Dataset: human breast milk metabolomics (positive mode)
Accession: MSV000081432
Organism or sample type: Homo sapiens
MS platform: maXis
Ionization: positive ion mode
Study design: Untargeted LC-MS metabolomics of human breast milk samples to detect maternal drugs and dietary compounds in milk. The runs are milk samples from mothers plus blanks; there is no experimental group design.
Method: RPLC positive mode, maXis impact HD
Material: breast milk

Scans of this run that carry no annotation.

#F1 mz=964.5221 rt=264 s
mz = [138.0548, 169.1351, 197.1268, 198.1253, 226.1182, 280.1670, 294.1842, 325.1885, 328.1682, 339.2035, 341.1447, 442.2578, 454.2657, 455.2608, 507.2198, 527.3149, 656.3721, 715.3223, 730.3934, 732.3333, 735.4682, 794.4159, 845.4169, 849.9623, 892.4758, 906.4848, 960.4782, 964.5235];
rel_int = [0.43, 0.35, 0.29, 0.42, 1.00, 0.27, 0.35, 0.29, 0.41, 0.90, 0.49, 0.36, 0.60, 0.27, 0.67, 0.49, 0.36, 0.27, 0.26, 0.33, 0.28, 0.27, 0.26, 0.36, 0.27, 0.48, 0.26, 0.27];

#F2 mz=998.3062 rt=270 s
mz = [126.0553, 129.1001, 136.0752, 169.1354, 183.1518, 197.1298, 204.0890, 205.1198, 211.1442, 212.1473, 280.1656, 282.1830, 322.1791, 396.2264, 415.2602, 426.2304, 448.2223, 475.2979, 509.3054, 539.3268, 539.8286, 572.3239, 603.3530, 608.3781, 610.3393, 721.4550, 862.4749, 933.5120];
rel_int = [0.31, 0.23, 0.35, 0.33, 0.39, 1.00, 0.26, 0.36, 0.30, 0.25, 0.43, 0.29, 0.29, 0.37, 0.35, 0.31, 0.39, 0.28, 0.24, 0.35, 0.25, 0.34, 0.34, 0.30, 0.23, 0.32, 0.35, 0.36];

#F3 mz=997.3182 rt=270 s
mz = [110.0723, 136.0760, 167.0774, 169.1339, 183.1495, 197.1297, 200.0999, 205.1174, 211.1461, 226.1175, 280.1621, 282.1787, 296.1948, 325.1900, 366.1365, 405.2197, 426.2440, 431.7419, 470.2802, 478.2584, 577.3160, 603.3438, 603.8497, 615.3585, 721.4493, 729.3875, 741.3826, 834.5418];
rel_int = [0.69, 0.54, 0.31, 1.00, 0.44, 0.69, 0.54, 0.40, 0.43, 0.41, 0.42, 0.38, 0.57, 0.53, 0.29, 0.34, 0.31, 0.31, 0.38, 0.30, 0.30, 0.34, 0.28, 0.29, 0.35, 0.35, 0.31, 0.30];

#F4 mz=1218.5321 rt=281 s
mz = [86.0955, 110.0698, 169.1327, 183.1497, 185.1283, 197.1276, 205.1172, 211.1444, 226.1201, 252.1079, 280.1676, 282.1794, 298.1764, 298.2111, 323.1702, 354.1754, 408.2217, 415.2461, 426.2354, 448.2317, 572.3312, 572.8232, 687.3902, 727.9111, 730.4045, 744.0903, 1143.6494, 1144.6525];
rel_int = [0.41, 0.41, 0.59, 0.54, 0.95, 0.46, 0.48, 1.00, 0.58, 0.32, 0.56, 0.40, 0.57, 0.92, 0.49, 0.67, 0.43, 0.36, 0.60, 0.35, 0.68, 0.34, 0.42, 0.38, 0.37, 0.32, 0.71, 0.39];

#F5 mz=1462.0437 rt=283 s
mz = [86.0978, 157.1325, 183.1475, 185.1286, 211.1424, 212.1398, 226.1199, 252.1095, 282.1782, 283.1814, 298.2140, 305.1627, 310.1756, 323.1729, 395.2646, 552.3124, 620.3715, 666.3653, 727.9022, 728.4108, 729.4095, 784.4530, 784.9467, 784.9558, 862.4851, 890.0304, 890.0379, 905.4850];
rel_int = [0.26, 0.21, 0.22, 1.00, 0.37, 0.28, 0.25, 0.24, 0.21, 0.16, 0.37, 0.18, 0.16, 0.66, 0.22, 0.17, 0.27, 0.18, 0.27, 0.30, 0.19, 0.18, 0.18, 0.19, 0.19, 0.21, 0.19, 0.25];

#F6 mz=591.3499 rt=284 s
mz = [105.0693, 117.0697, 155.0856, 191.0863, 233.1335, 234.1342, 278.1905, 279.1942, 280.1972];
rel_int = [0.04, 0.04, 0.03, 0.05, 0.21, 0.05, 1.00, 0.18, 0.03];

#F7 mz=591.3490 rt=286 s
mz = [48.0373, 105.0706, 115.0431, 117.0687, 124.0438, 131.0020, 141.0671, 149.0119, 157.9380, 166.0871, 179.0791, 181.0851, 191.0865, 202.1098, 233.1329, 234.1426, 258.8544, 275.1417, 278.1901, 279.1952, 283.1723, 309.1371, 378.9385, 390.8954, 412.9310, 430.9821, 482.2351, 546.9193];
rel_int = [0.07, 0.16, 0.07, 0.07, 0.08, 0.07, 0.07, 0.07, 0.07, 0.07, 0.08, 0.08, 0.07, 0.07, 0.23, 0.16, 0.07, 0.07, 1.00, 0.29, 0.08, 0.07, 0.08, 0.13, 0.07, 0.07, 0.07, 0.07];

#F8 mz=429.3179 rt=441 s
mz = [140.1410, 140.9635, 152.1197, 158.9642, 167.9782, 185.0147, 191.0357, 199.1257, 203.1089, 207.1374, 209.1908, 219.0626, 245.1515, 259.1332, 282.2971, 287.1169, 302.8233, 303.7511, 309.6971, 311.2996, 312.3580, 315.1784, 325.2088, 347.2135, 363.1606, 397.1739, 427.3344, 429.3182];
rel_int = [0.03, 0.04, 0.03, 0.03, 0.03, 0.03, 0.02, 0.03, 0.03, 0.03, 0.02, 0.02, 0.03, 0.04, 0.03, 0.03, 0.03, 0.03, 0.04, 0.03, 0.03, 0.03, 0.03, 0.03, 0.03, 0.03, 0.03, 1.00];

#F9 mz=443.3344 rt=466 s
mz = [85.0330, 87.0465, 90.9791, 122.1035, 154.9730, 166.0004, 172.1076, 184.8916, 188.9426, 200.9956, 214.0084, 229.0419, 235.0555, 235.8058, 254.0991, 265.2781, 297.0127, 309.1590, 311.1825, 317.1829, 317.8948, 333.9021, 336.8289, 357.2327, 382.2903, 389.2045, 439.0181, 443.3351];
rel_int = [0.05, 0.06, 0.04, 0.04, 0.04, 0.04, 0.06, 0.04, 0.04, 0.04, 0.04, 0.04, 0.05, 0.04, 0.04, 0.05, 0.05, 0.04, 0.04, 0.04, 0.04, 0.04, 0.04, 0.05, 0.05, 0.05, 0.04, 1.00];

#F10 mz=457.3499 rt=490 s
mz = [88.0749, 106.0455, 119.0844, 133.1037, 155.1031, 158.0831, 172.0971, 177.1136, 184.0856, 184.8902, 188.9286, 191.0685, 196.9715, 208.9953, 215.1319, 242.9806, 254.7994, 255.9494, 274.1472, 279.0001, 283.2663, 305.0896, 340.1563, 355.1627, 373.2298, 404.3205, 433.8348, 457.3463];
rel_int = [0.14, 0.09, 0.08, 0.13, 0.09, 0.10, 0.09, 0.08, 0.08, 0.08, 0.09, 0.10, 0.09, 0.07, 0.08, 0.07, 0.09, 0.08, 0.10, 0.07, 0.09, 0.09, 0.08, 0.08, 0.08, 0.08, 0.08, 1.00];

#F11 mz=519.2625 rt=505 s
mz = [92.9500, 136.0901, 160.0536, 161.0157, 165.1279, 167.1418, 174.0765, 178.9038, 182.8900, 197.0245, 200.8656, 201.1333, 210.1953, 221.1060, 235.0002, 240.0821, 270.8395, 272.2185, 293.2047, 301.2029, 307.1171, 308.1122, 351.2477, 365.0948, 385.8814, 391.1761, 517.4006, 519.2602];
rel_int = [0.10, 0.13, 0.08, 0.09, 0.07, 0.08, 0.09, 0.10, 0.09, 0.08, 0.10, 0.11, 0.09, 0.07, 0.09, 0.08, 0.08, 0.09, 0.10, 0.09, 0.09, 0.09, 0.09, 0.09, 0.08, 0.10, 0.10, 1.00];

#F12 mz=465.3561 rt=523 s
mz = [89.0609, 101.0597, 127.8678, 177.0134, 181.9962, 186.1115, 211.1073, 215.0856, 240.0954, 242.2966, 242.9778, 263.0358, 273.1446, 294.1657, 323.0188, 327.2159, 353.2141, 353.2396, 372.3054, 379.1484, 382.3640, 385.2926, 417.1883, 421.8175, 446.3579, 463.2805, 463.3138, 465.3546];
rel_int = [0.12, 0.10, 0.11, 0.10, 0.09, 0.09, 0.11, 0.11, 0.10, 0.09, 0.09, 0.10, 0.09, 0.09, 0.09, 0.09, 0.11, 0.10, 0.09, 0.11, 0.12, 0.09, 0.09, 0.11, 0.12, 0.12, 0.10, 1.00];

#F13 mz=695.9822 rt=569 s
mz = [87.0455, 117.0944, 145.0930, 157.1245, 162.9991, 165.0587, 175.1323, 200.1263, 203.1292, 206.8970, 236.1415, 255.1617, 261.1689, 263.2036, 283.2736, 284.8170, 300.0560, 311.1477, 319.2208, 342.2062, 346.0228, 360.2204, 435.0590, 481.2782, 592.3700, 633.4770, 675.4545, 675.9618];
rel_int = [1.00, 0.24, 0.29, 0.28, 0.28, 0.20, 0.19, 0.45, 0.81, 0.23, 0.20, 0.21, 0.59, 0.24, 0.22, 0.25, 0.21, 0.20, 0.22, 0.32, 0.23, 0.24, 0.20, 0.24, 0.29, 0.21, 0.21, 0.35];

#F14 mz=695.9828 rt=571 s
mz = [75.0476, 87.0464, 90.9784, 131.0405, 133.0871, 175.1363, 184.8884, 200.1241, 203.1278, 218.9246, 229.1459, 240.9096, 263.1298, 291.2247, 296.9140, 301.1351, 308.1539, 320.8584, 327.2385, 327.8573, 334.2045, 354.8123, 424.8459, 517.3272, 531.0303, 649.5334, 662.4703, 676.0206];
rel_int = [0.36, 1.00, 0.49, 0.33, 0.27, 0.31, 0.27, 0.42, 0.43, 0.27, 0.35, 0.30, 0.33, 0.28, 0.28, 0.28, 0.29, 0.28, 0.30, 0.35, 0.28, 0.31, 0.30, 0.41, 0.31, 0.29, 0.32, 0.31];

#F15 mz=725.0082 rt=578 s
mz = [87.0454, 115.0736, 117.0942, 118.0913, 135.0054, 140.9594, 158.9665, 163.8824, 175.1328, 203.1319, 233.1799, 261.1760, 312.9377, 365.1114, 385.0822, 399.2412, 403.0275, 417.2633, 438.7898, 450.7289, 457.2813, 475.2815, 533.3428, 591.3829, 685.4491, 704.9712, 705.4792, 723.4898];
rel_int = [1.00, 0.28, 0.35, 0.31, 0.28, 0.29, 0.28, 0.32, 0.29, 0.67, 0.53, 0.32, 0.30, 0.32, 0.29, 0.47, 0.35, 0.32, 0.32, 0.28, 0.53, 0.28, 0.37, 0.88, 0.33, 0.29, 0.34, 0.39];

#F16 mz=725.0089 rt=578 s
mz = [87.0460, 88.0508, 107.9748, 109.8876, 116.0845, 118.1000, 145.0884, 158.9727, 171.1060, 203.1335, 261.1813, 291.2270, 310.8280, 313.2122, 353.0648, 365.1123, 389.2598, 417.2546, 457.3708, 459.0218, 475.3016, 490.9641, 533.3448, 549.6229, 635.2851, 704.4780, 704.4945, 704.9825];
rel_int = [1.00, 0.13, 0.12, 0.12, 0.14, 0.12, 0.16, 0.13, 0.12, 0.27, 0.20, 0.12, 0.12, 0.12, 0.12, 0.16, 0.16, 0.30, 0.12, 0.13, 0.13, 0.12, 0.20, 0.12, 0.14, 0.16, 0.19, 0.27];

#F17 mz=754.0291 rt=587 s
mz = [87.0462, 99.0813, 115.0810, 117.0944, 120.9884, 158.1567, 171.1087, 175.1313, 184.0723, 200.9492, 203.1346, 204.1367, 216.9221, 229.1464, 254.1077, 258.1639, 261.1745, 341.1988, 396.1416, 412.7674, 415.2589, 417.2516, 418.2688, 650.4326, 704.9835, 706.4568, 707.4697, 714.3619];
rel_int = [1.00, 0.46, 0.32, 0.42, 0.43, 0.28, 0.26, 0.47, 0.26, 0.27, 0.65, 0.44, 0.29, 0.60, 0.28, 0.31, 0.39, 0.27, 0.33, 0.27, 0.29, 0.53, 0.36, 0.29, 0.36, 0.30, 0.34, 0.27];

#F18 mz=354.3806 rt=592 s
mz = [97.0651, 116.1187, 120.0801, 123.1248, 134.0251, 135.0096, 141.1408, 154.0902, 158.9721, 172.1001, 176.0842, 179.1812, 184.8916, 184.9803, 188.0997, 213.1144, 219.0637, 223.1546, 239.1089, 242.8581, 284.3003, 285.3129, 293.1933, 299.3142, 312.3392, 315.1913, 352.2485, 354.3794];
rel_int = [0.14, 0.14, 0.14, 0.13, 0.17, 0.11, 0.14, 0.12, 0.10, 0.12, 0.15, 0.12, 0.42, 0.12, 0.13, 0.16, 0.13, 0.11, 0.11, 0.10, 0.35, 0.14, 0.11, 0.12, 0.12, 0.11, 0.10, 1.00];

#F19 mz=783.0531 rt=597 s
mz = [87.0463, 99.0833, 101.0979, 117.0950, 125.0140, 158.9702, 173.1194, 184.0787, 184.8985, 200.1257, 203.1327, 204.1341, 216.9266, 229.1601, 255.1608, 261.1714, 291.2105, 305.9445, 316.2097, 342.8421, 399.2371, 417.2592, 515.3347, 591.3892, 692.2058, 733.5103, 762.5270, 768.6892];
rel_int = [0.81, 0.16, 0.18, 0.45, 0.16, 0.29, 0.17, 0.38, 0.27, 0.19, 1.00, 0.17, 0.17, 0.18, 0.28, 0.23, 0.16, 0.16, 0.17, 0.18, 0.26, 0.25, 0.32, 0.19, 0.16, 0.16, 0.23, 0.17];

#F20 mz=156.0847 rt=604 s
mz = [77.0438, 78.0359, 79.0419, 104.0513, 121.0869, 128.0730, 141.0587, 143.0750, 154.0723, 156.0854];
rel_int = [0.08, 0.13, 0.16, 0.09, 0.06, 0.07, 0.07, 0.11, 0.13, 1.00];

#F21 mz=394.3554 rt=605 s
mz = [90.9768, 106.0691, 106.0848, 115.0609, 128.0033, 134.1006, 135.1011, 136.0307, 136.1102, 151.1147, 158.9650, 161.0246, 184.8924, 191.0372, 206.0934, 226.9571, 237.2998, 248.9344, 250.1402, 281.1757, 322.2626, 323.2676, 327.2770, 336.2762, 347.2177, 352.8333, 372.8699, 394.3566];
rel_int = [0.01, 0.01, 0.01, 0.01, 0.01, 0.26, 0.02, 0.01, 0.01, 0.01, 0.02, 0.01, 0.01, 0.01, 0.01, 0.02, 0.01, 0.01, 0.01, 0.01, 0.03, 0.04, 0.01, 0.01, 0.01, 0.01, 0.01, 1.00];

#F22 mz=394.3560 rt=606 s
mz = [90.9807, 92.9828, 106.0664, 119.0914, 130.9551, 134.1011, 135.1041, 136.1071, 139.0848, 148.9840, 158.9669, 172.0986, 210.1310, 226.0810, 226.9571, 231.1000, 252.1867, 259.1006, 270.1200, 282.2210, 288.1852, 322.2586, 323.2670, 324.2753, 331.1144, 389.3696, 392.2855, 394.3555];
rel_int = [0.01, 0.01, 0.01, 0.01, 0.01, 0.17, 0.02, 0.01, 0.01, 0.01, 0.04, 0.01, 0.01, 0.01, 0.03, 0.01, 0.01, 0.01, 0.01, 0.01, 0.01, 0.05, 0.08, 0.02, 0.01, 0.01, 0.01, 1.00];

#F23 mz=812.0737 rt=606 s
mz = [87.0472, 97.0694, 101.1030, 107.9727, 115.0788, 117.0965, 128.1495, 145.0902, 164.1013, 190.9108, 200.1256, 202.8387, 203.1333, 258.1685, 261.1756, 319.2218, 320.8857, 341.1966, 352.8093, 359.2196, 399.2415, 417.2530, 475.3099, 536.4120, 589.3819, 609.3071, 730.7388, 792.5289];
rel_int = [1.00, 0.19, 0.21, 0.19, 0.26, 0.36, 0.17, 0.25, 0.17, 0.22, 0.17, 0.19, 0.56, 0.18, 0.34, 0.23, 0.20, 0.19, 0.21, 0.19, 0.19, 0.35, 0.24, 0.18, 0.22, 0.17, 0.24, 0.18];

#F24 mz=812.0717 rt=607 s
mz = [87.0479, 108.0884, 115.0757, 117.0930, 145.0896, 175.1347, 200.1260, 203.1327, 215.1650, 216.9296, 229.1477, 233.1756, 234.1876, 243.9497, 261.1747, 294.9432, 319.2221, 341.1965, 367.2029, 417.2617, 429.2953, 475.3053, 533.3389, 534.3563, 649.4218, 765.5115, 791.5494, 809.5332];
rel_int = [1.00, 0.38, 0.30, 0.71, 0.54, 0.33, 0.55, 0.99, 0.38, 0.50, 0.50, 0.48, 0.38, 0.31, 0.52, 0.36, 0.55, 0.45, 0.34, 0.70, 0.37, 0.35, 0.44, 0.31, 0.34, 0.44, 0.44, 0.33];

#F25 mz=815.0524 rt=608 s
mz = [87.0448, 115.0843, 139.0825, 145.0916, 157.1223, 166.0962, 200.1272, 203.1315, 221.0107, 229.1490, 261.1767, 341.2050, 359.2074, 370.8420, 399.2428, 400.2511, 417.2458, 457.2837, 475.3025, 487.0869, 533.3396, 725.7715, 733.4982, 784.2374, 791.5560, 792.0579, 813.4631, 815.0518];
rel_int = [0.20, 0.07, 0.08, 0.09, 0.07, 0.08, 0.14, 0.19, 0.07, 0.10, 0.10, 0.13, 0.19, 0.07, 0.07, 0.08, 0.11, 0.09, 0.08, 0.07, 0.07, 0.07, 0.07, 0.08, 0.14, 0.10, 0.10, 1.00];

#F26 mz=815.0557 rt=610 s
mz = [87.0470, 88.0492, 88.0622, 90.9774, 137.1182, 145.0966, 158.9656, 181.1247, 195.1672, 203.1348, 206.1509, 216.9330, 232.9112, 258.1625, 287.1980, 311.9477, 341.2059, 355.2054, 417.2579, 424.2112, 432.2531, 531.3121, 533.3391, 591.3861, 707.4598, 792.0498, 812.1671, 815.0526];
rel_int = [0.19, 0.11, 0.08, 0.09, 0.10, 0.09, 0.09, 0.09, 0.11, 0.20, 0.09, 0.09, 0.09, 0.09, 0.14, 0.09, 0.10, 0.09, 0.09, 0.09, 0.09, 0.13, 0.11, 0.12, 0.09, 0.09, 0.11, 1.00];

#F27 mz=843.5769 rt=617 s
mz = [50.9601, 87.0462, 107.9712, 117.0917, 123.0465, 139.0551, 145.0921, 200.1224, 203.1327, 218.9252, 226.9558, 233.2002, 233.9141, 255.1545, 258.1620, 261.1736, 293.0088, 319.2657, 341.2079, 360.2255, 413.7676, 591.3813, 667.5076, 707.9541, 709.4700, 820.5895, 839.5875, 843.5803];
rel_int = [0.06, 0.20, 0.06, 0.05, 0.06, 0.05, 0.10, 0.07, 0.18, 0.06, 0.14, 0.06, 0.06, 0.05, 0.06, 0.08, 0.06, 0.07, 0.06, 0.05, 0.06, 0.15, 0.05, 0.05, 0.05, 0.09, 0.06, 1.00];

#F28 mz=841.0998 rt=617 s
mz = [87.0451, 88.0494, 117.0955, 142.9497, 177.1345, 197.1250, 200.1267, 203.1341, 206.0602, 226.9617, 229.1457, 255.2987, 258.1677, 261.1788, 287.1937, 287.6909, 294.9481, 319.2211, 341.2043, 359.2239, 401.2988, 417.2560, 429.3704, 430.9123, 457.2969, 557.1193, 661.4662, 823.5637];
rel_int = [1.00, 0.17, 0.22, 0.15, 0.19, 0.24, 0.51, 0.50, 0.15, 0.20, 0.25, 0.15, 0.16, 0.24, 0.22, 0.24, 0.23, 0.30, 0.16, 0.15, 0.16, 0.21, 0.16, 0.15, 0.15, 0.15, 0.18, 0.20];

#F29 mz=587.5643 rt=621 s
mz = [90.0716, 105.0721, 111.0832, 117.0937, 133.0911, 148.9856, 149.0064, 158.9672, 161.1008, 189.0183, 198.9710, 216.9296, 226.1895, 226.9576, 229.1468, 288.1795, 289.1455, 293.0015, 311.1482, 315.1975, 347.8043, 354.9324, 365.1221, 371.2722, 420.2904, 470.9008, 542.4714, 587.5623];
rel_int = [0.03, 0.04, 0.03, 0.03, 0.04, 0.06, 0.04, 0.07, 0.04, 0.04, 0.04, 0.06, 0.04, 0.04, 0.04, 0.03, 0.04, 0.04, 0.04, 0.04, 0.04, 0.03, 0.05, 0.04, 0.03, 0.03, 0.04, 1.00];

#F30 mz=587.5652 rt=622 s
mz = [148.9874, 158.9696, 159.0286, 185.8940, 187.0205, 189.0540, 190.1077, 190.9858, 213.0193, 216.9299, 217.1661, 247.1071, 256.0295, 261.0026, 265.1165, 284.8228, 309.1320, 313.1362, 315.2022, 346.7562, 351.1640, 365.1173, 380.2467, 387.2523, 407.0702, 444.3978, 502.4850, 587.5633];
rel_int = [0.05, 0.05, 0.03, 0.03, 0.04, 0.03, 0.03, 0.04, 0.04, 0.06, 0.03, 0.04, 0.03, 0.03, 0.04, 0.05, 0.04, 0.03, 0.05, 0.03, 0.04, 0.05, 0.04, 0.03, 0.04, 0.03, 0.04, 1.00];
